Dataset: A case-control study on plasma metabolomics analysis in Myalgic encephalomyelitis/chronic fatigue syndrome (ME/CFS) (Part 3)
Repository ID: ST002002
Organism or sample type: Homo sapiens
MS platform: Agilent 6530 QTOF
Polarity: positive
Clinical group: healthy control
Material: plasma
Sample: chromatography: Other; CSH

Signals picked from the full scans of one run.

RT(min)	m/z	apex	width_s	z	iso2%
6.23	685.203	4.6e4	5	-	-
6.23	686.201	4.0e4	4	1	21
6.25	668.617	1.4e4	5	1	-
6.29	814.632	4.9e4	7	1	17
6.29	660.554	1.6e4	5	1	14
6.30	742.537	1.2e4	6	1	-
6.31	720.553	9.8e4	6	1	13
6.36	550.627	7.5e4	6	1	12
6.37	694.633	3.5e4	6	1	17
6.37	615.495	1.6e4	6	1	14
6.38	610.540	6.3e4	5	1	15
6.38	680.617	2.6e4	5	1	17
6.41	638.559	1.2e4	10	1	-
6.44	773.652	7.0e4	7	1	14
6.45	636.555	9.5e4	6	1	-
6.45	720.648	4.0e4	5	1	15
6.45	706.634	2.9e4	6	1	19
6.45	663.566	2.3e4	6	1	15
6.45	641.511	2.1e4	5	-	-
6.46	678.599	1.3e4	6	1	-
6.55	799.667	8.1e4	7	1	17
6.55	652.670	2.5e4	6	1	17
6.56	666.683	1.3e4	5	1	-
6.57	565.565	1.3e4	5	1	-
6.60	122.059	1.3e4	17	-	-
6.64	439.212	2.7e4	27	-	-
6.65	425.196	3.1e4	28	1	-
6.74	876.683	1.5e4	6	1	-
6.75	813.683	6.3e5	7	1	15
6.75	835.664	2.8e4	7	-	-
6.76	122.057	1.5e4	33	-	-
6.77	475.413	1.3e4	6	1	-
6.77	836.668	1.6e4	6	1	18
6.79	787.668	6.7e5	7	1	15
6.79	548.502	1.6e5	5	1	10
6.79	632.596	4.0e4	7	1	12
6.79	809.649	3.3e4	6	1	19
6.79	604.565	1.4e4	6	1	-
6.80	618.580	3.0e4	6	1	14
6.80	575.513	2.9e4	6	1	11
6.80	790.667	2.3e4	6	-	-
6.80	590.549	1.3e4	6	1	-
6.85	758.221	4.2e4	5	1	60
6.86	670.632	1.5e4	6	1	-
6.86	816.673	1.3e4	4	-	-
6.87	656.615	1.2e4	5	1	-
6.91	613.557	2.7e4	6	1	6
6.92	696.648	5.2e4	6	1	14
6.92	617.511	1.8e4	6	1	14
6.92	654.600	1.4e4	6	1	-
6.92	668.617	1.4e4	6	1	-
6.93	612.555	5.4e4	5	-	-
6.93	682.633	3.4e4	6	1	-
6.93	577.518	2.0e4	6	1	11
6.95	639.571	3.9e4	8	1	11
6.96	827.698	1.8e4	10	1	-
6.99	665.582	1.8e4	6	1	17
6.99	643.527	1.3e4	6	1	-
7.00	638.571	6.5e4	6	-	-
7.00	722.664	3.4e4	6	1	16
7.00	708.649	2.3e4	6	1	17
7.02	789.681	1.4e4	8	-	-
7.11	801.683	2.4e5	7	1	17
7.11	823.665	1.2e4	6	-	-
7.34	122.059	1.2e4	10	-	-
7.43	832.239	2.4e4	5	-	-
7.44	815.699	4.2e5	7	1	17
7.45	833.240	2.1e4	5	1	-
7.45	837.683	1.8e4	7	1	-
7.49	536.436	4.8e4	7	1	11
7.52	122.061	1.3e4	9	-	-
7.54	698.663	1.2e4	5	1	16
7.58	640.588	1.6e4	3	1	18
7.59	647.458	2.2e4	5	1	-
7.60	640.586	1.6e4	6	-	-
7.66	648.628	2.6e4	6	1	-
7.67	829.713	1.2e4	11	1	-
7.68	622.613	3.9e4	6	1	-
7.68	604.601	1.4e4	6	1	-
7.69	812.695	1.2e4	6	1	20
7.83	122.060	1.2e4	11	-	-
7.94	906.259	1.7e4	5	1	-
7.97	908.259	1.5e4	5	1	35
8.01	636.627	3.4e4	6	1	14
8.01	618.617	1.4e4	6	1	17
8.07	425.196	3.8e4	133	-	-
8.07	439.212	3.5e4	131	-	-
8.14	540.468	1.8e4	6	-	-
8.20	240.227	1.4e4	189	-	-
8.26	369.350	1.8e4	8	1	-
8.32	737.748	2.1e4	6	1	21
8.33	650.644	1.1e5	6	1	12
8.33	694.681	1.7e4	6	1	18
8.33	751.763	1.3e4	5	-	-
8.34	632.633	3.2e4	7	1	23
8.36	536.436	1.0e5	7	1	11
8.45	980.276	1.5e4	6	1	-
8.53	664.658	1.3e4	11	1	20
8.54	122.060	1.4e4	38	-	-
8.58	213.190	8.4e4	200	-	-
8.87	227.205	7.9e4	198	1	-
8.87	226.211	3.5e4	198	-	-
9.06	239.224	8.3e4	198	-	-
9.06	764.664	1.4e4	8	1	23
9.07	790.691	1.2e4	11	-	-
9.12	942.753	1.2e4	7	-	-
9.16	816.706	1.9e4	8	1	24
9.16	714.602	1.5e4	11	1	-
9.18	211.193	2.3e5	248	-	-
9.18	225.208	2.3e5	198	-	-
9.26	919.756	1.6e4	17	-	-
9.31	212.196	3.3e4	199	-	-
9.31	241.221	3.2e4	192	-	-
9.31	842.722	2.6e4	14	1	20
9.31	918.753	2.3e4	19	-	-
9.32	892.738	2.0e4	7	1	-
9.38	122.056	1.3e4	98	-	-
9.42	880.718	2.5e4	6	1	23
9.42	950.795	1.3e4	6	1	-
9.43	945.771	2.6e4	8	-	-
9.47	944.768	3.3e4	9	-	-
9.48	868.738	4.3e4	11	1	-
9.49	766.690	2.6e4	7	1	19
9.52	836.767	1.4e4	6	1	25
9.54	862.784	2.6e4	7	-	-
9.56	792.706	5.9e4	6	1	19
9.56	876.799	1.8e4	6	-	-
9.56	863.787	1.8e4	7	1	11
9.60	888.800	4.1e4	7	1	23
9.60	902.815	2.7e4	7	1	21
9.60	818.723	9.1e4	6	1	23
9.62	894.754	8.2e4	10	-	-
9.62	965.835	1.8e4	10	-	-
9.62	978.846	1.7e4	7	1	-
9.65	895.757	4.9e4	10	-	-
9.65	964.831	2.4e4	9	-	-
9.66	849.697	1.5e4	8	1	22
9.67	844.738	1.5e5	8	1	21
9.67	914.816	7.2e4	8	1	23
9.67	928.832	3.6e4	7	1	25
9.68	970.786	1.3e4	6	1	-
9.72	772.697	2.8e4	7	1	21
9.73	693.558	2.4e4	7	1	-
9.73	758.681	2.3e4	8	1	21
9.73	715.613	1.3e4	7	1	26
9.74	688.602	1.5e5	6	1	14
9.75	369.351	6.7e4	6	1	7
9.77	940.832	1.0e5	11	1	24
9.77	876.728	1.7e4	12	-	-
9.78	870.754	2.5e5	11	1	22
9.78	875.711	2.6e4	9	-	-
9.80	954.847	4.8e4	13	1	23
9.80	873.762	1.6e4	13	1	-
9.80	926.790	1.5e4	3	-	-
9.81	920.770	1.7e5	6	1	-
9.81	990.848	4.9e4	6	1	-
9.81	1004.864	2.2e4	6	1	-
9.81	925.741	1.7e4	6	-	-
9.83	832.738	1.4e4	12	1	-
9.84	946.786	5.6e4	8	1	-
9.85	1016.864	1.6e4	7	1	-
9.87	253.239	1.7e4	198	-	-
9.90	784.696	2.0e4	5	1	19
9.91	798.712	2.4e4	6	1	29
9.92	714.618	1.2e5	6	1	18
9.92	858.753	3.6e4	8	1	22
9.92	929.833	1.5e4	6	-	-
9.92	741.629	1.2e4	5	1	24
9.93	719.573	1.7e4	6	1	-
9.96	838.784	1.5e4	6	1	25
9.97	980.862	3.2e4	7	1	-
9.97	768.707	2.8e4	6	1	-
9.97	878.816	2.5e4	5	1	22
9.98	795.726	7.2e4	6	1	8
9.98	864.799	5.5e4	6	1	20
9.98	993.865	4.1e4	7	1	13
9.98	1007.880	1.7e4	7	1	-
9.98	734.680	1.3e4	6	1	19
9.99	748.696	1.4e4	7	1	28
10.00	794.723	1.2e5	6	-	-
10.00	966.847	7.2e4	7	1	-
10.00	992.862	5.8e4	7	-	-
10.00	901.726	3.8e4	7	-	-
10.00	1006.877	2.5e4	7	-	-
10.00	669.558	2.0e4	6	1	14
10.01	896.769	3.5e5	7	1	-
10.01	664.602	1.2e5	7	1	15
10.01	927.741	3.1e4	5	-	-
10.03	820.738	4.2e5	6	1	18
10.03	890.815	1.3e5	7	1	22
10.03	904.829	4.9e4	7	1	24
10.03	928.760	2.0e4	4	-	-
10.04	825.693	3.8e4	6	1	19
10.04	851.709	7.2e4	6	-	-
10.05	888.796	1.7e4	6	1	-
10.05	853.716	1.5e4	5	1	-
10.06	849.762	3.8e4	7	-	-
10.08	916.831	2.2e5	6	1	23
10.08	930.845	8.6e4	6	1	22
10.08	852.713	4.5e4	6	-	-
